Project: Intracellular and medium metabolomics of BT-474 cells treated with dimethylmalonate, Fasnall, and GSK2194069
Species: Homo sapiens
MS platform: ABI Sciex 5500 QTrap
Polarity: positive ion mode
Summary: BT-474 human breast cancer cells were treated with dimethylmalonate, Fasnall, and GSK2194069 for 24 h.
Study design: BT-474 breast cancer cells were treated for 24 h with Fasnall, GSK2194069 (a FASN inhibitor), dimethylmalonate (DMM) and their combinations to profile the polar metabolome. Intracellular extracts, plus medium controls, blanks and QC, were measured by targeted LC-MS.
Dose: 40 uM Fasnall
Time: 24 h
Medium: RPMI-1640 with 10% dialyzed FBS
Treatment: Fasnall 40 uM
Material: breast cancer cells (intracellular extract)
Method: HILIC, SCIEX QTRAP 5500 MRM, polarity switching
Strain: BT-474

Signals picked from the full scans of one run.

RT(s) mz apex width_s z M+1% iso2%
253 456.800 2.6e2 20 - - -
264 86.096 8.6e6 29 - - -
265 69.070 7.5e6 17 - - -
287 122.027 1.2e4 16 - - -
369 122.027 4.7e4 15 - - -
381 90.055 6.5e6 18 - - -
414 76.039 2.0e6 12 - - -
594 60.080 4.9e6 25 - - -
764 60.080 1.1e5 7 - - -
837 60.080 3.4e3 5 - - -
